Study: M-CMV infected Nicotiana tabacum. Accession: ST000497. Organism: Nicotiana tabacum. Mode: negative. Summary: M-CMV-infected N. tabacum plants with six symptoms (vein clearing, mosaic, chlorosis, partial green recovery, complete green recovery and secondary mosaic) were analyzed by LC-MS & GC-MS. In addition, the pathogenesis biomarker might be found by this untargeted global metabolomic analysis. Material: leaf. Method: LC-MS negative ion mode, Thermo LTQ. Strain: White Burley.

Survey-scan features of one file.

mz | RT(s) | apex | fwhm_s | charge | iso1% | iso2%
413.8 | 320 | 1.0e3 | 3 | - | - | -
808.8 | 320 | 6.1e3 | 2 | - | - | -
872.4 | 320 | 5.7e3 | 4 | - | - | -
338.3 | 320 | 5.3e3 | 2 | - | - | -
860.3 | 320 | 4.9e3 | 8 | - | - | -
861.6 | 320 | 4.9e3 | 5 | - | - | -
361.3 | 320 | 4.4e3 | 5 | - | - | -
846.6 | 320 | 4.3e3 | 3 | - | - | -
617.2 | 320 | 4.1e3 | 3 | - | - | -
541.1 | 320 | 2.9e3 | 2 | - | - | -
942.4 | 320 | 2.9e3 | 2 | - | - | -
453.5 | 320 | 2.4e3 | 3 | - | - | -
363.2 | 320 | 2.2e3 | 11 | - | - | -
787.6 | 320 | 2.0e3 | 6 | - | - | -
485.5 | 320 | 1.7e3 | 3 | - | - | -
455.6 | 320 | 1.5e3 | 7 | - | - | -
725.5 | 320 | 1.5e3 | 3 | - | - | -
533.2 | 320 | 1.2e3 | 3 | - | - | -
629.9 | 320 | 9.5e2 | 3 | - | - | -
585.5 | 320 | 9.4e2 | 7 | - | - | -
144.3 | 320 | 6.1e3 | 3 | - | - | -
401.1 | 320 | 4.7e3 | 2 | - | - | -
524.6 | 320 | 3.1e3 | 2 | - | - | -
226.3 | 320 | 3.0e3 | 6 | - | - | -
379.3 | 320 | 2.6e3 | 3 | - | - | -
705.4 | 320 | 2.2e3 | 3 | - | - | -
431.2 | 320 | 2.1e3 | 3 | - | - | -
706.6 | 320 | 1.9e3 | 4 | - | - | -
469.3 | 320 | 1.7e3 | 9 | - | - | -
835.2 | 320 | 1.7e3 | 3 | - | - | -
724.7 | 320 | 1.7e3 | 4 | - | - | -
416.4 | 320 | 1.7e3 | 4 | - | - | -
882.0 | 320 | 9.1e2 | 4 | - | - | -
819.5 | 321 | 6.0e3 | 5 | - | - | -
671.6 | 321 | 4.6e3 | 3 | - | - | -
912.8 | 321 | 4.4e3 | 3 | - | - | -
317.4 | 321 | 3.9e3 | 3 | - | - | -
292.5 | 321 | 3.7e3 | 2 | - | - | -
305.2 | 321 | 3.1e3 | 3 | - | - | -
356.7 | 321 | 2.6e3 | 3 | - | - | -
825.0 | 321 | 2.1e3 | 2 | - | - | -
955.7 | 321 | 2.0e3 | 2 | - | - | -
856.5 | 321 | 2.0e3 | 4 | - | - | -
723.2 | 321 | 1.2e3 | 4 | - | - | -
354.5 | 321 | 2.7e3 | 16 | - | - | -
476.8 | 321 | 2.2e3 | 3 | - | - | -
141.1 | 321 | 2.1e3 | 5 | - | - | -
458.6 | 321 | 2.0e3 | 2 | - | - | -
539.6 | 321 | 1.4e3 | 3 | - | - | -
988.6 | 322 | 4.1e3 | 3 | - | - | -
207.2 | 322 | 2.9e3 | 5 | - | - | -
136.1 | 322 | 2.6e3 | 3 | - | - | -
113.0 | 322 | 4.3e3 | 58 | - | - | -
242.5 | 322 | 4.3e3 | 5 | - | - | -
394.2 | 322 | 3.9e3 | 3 | - | - | -
757.7 | 322 | 3.6e3 | 2 | - | - | -
613.5 | 322 | 2.4e3 | 3 | - | - | -
370.6 | 322 | 2.1e3 | 4 | - | - | -
931.8 | 322 | 2.0e3 | 2 | - | - | -
959.1 | 322 | 1.6e3 | 3 | - | - | -
182.1 | 322 | 1.5e3 | 3 | - | - | -
156.1 | 322 | 1.3e3 | 5 | - | - | -
802.9 | 322 | 1.2e3 | 9 | - | - | -
108.0 | 322 | 1.2e3 | 2 | - | - | -
240.2 | 322 | 1.1e3 | 5 | - | - | -
491.5 | 322 | 1.0e3 | 4 | - | - | -
263.3 | 323 | 4.8e3 | 3 | - | - | -
756.7 | 323 | 4.4e3 | 2 | - | - | -
714.8 | 323 | 2.5e3 | 2 | - | - | -
693.3 | 323 | 1.8e3 | 9 | - | - | -
365.3 | 323 | 1.8e3 | 9 | - | - | -
716.9 | 323 | 1.5e3 | 6 | - | - | -
971.6 | 323 | 1.5e3 | 3 | - | - | -
231.2 | 323 | 1.1e3 | 2 | - | - | -
537.6 | 323 | 9.4e2 | 4 | - | - | -
553.6 | 323 | 7.1e2 | 3 | - | - | -
627.7 | 323 | 5.9e3 | 5 | 1 | 33 | -
391.3 | 323 | 3.0e3 | 5 | - | - | -
443.2 | 323 | 1.6e3 | 3 | - | - | -
222.3 | 323 | 1.1e3 | 3 | - | - | -
593.5 | 323 | 5.9e3 | 2 | - | - | -
109.0 | 323 | 4.3e3 | 13 | - | - | -
637.5 | 323 | 2.5e3 | 3 | - | - | -
707.1 | 323 | 1.7e3 | 3 | - | - | -
916.5 | 323 | 1.6e3 | 3 | - | - | -
895.5 | 323 | 1.6e3 | 6 | - | - | -
755.5 | 323 | 1.5e3 | 4 | - | - | -
727.0 | 323 | 1.3e3 | 3 | - | - | -
836.9 | 323 | 1.1e3 | 3 | - | - | -
239.3 | 324 | 6.0e3 | 2 | - | - | -
431.4 | 324 | 5.5e3 | 3 | 1 | 33 | -
775.6 | 324 | 4.7e3 | 2 | - | - | -
468.4 | 324 | 3.2e3 | 2 | - | - | -
467.4 | 324 | 2.7e3 | 2 | - | - | -
223.1 | 324 | 2.6e3 | 4 | - | - | -
676.7 | 324 | 1.8e3 | 1 | - | - | -
902.0 | 324 | 1.7e3 | 7 | - | - | -
697.7 | 324 | 1.6e3 | 3 | - | - | -
909.6 | 324 | 1.6e3 | 5 | - | - | -
890.3 | 324 | 1.5e3 | 4 | - | - | -
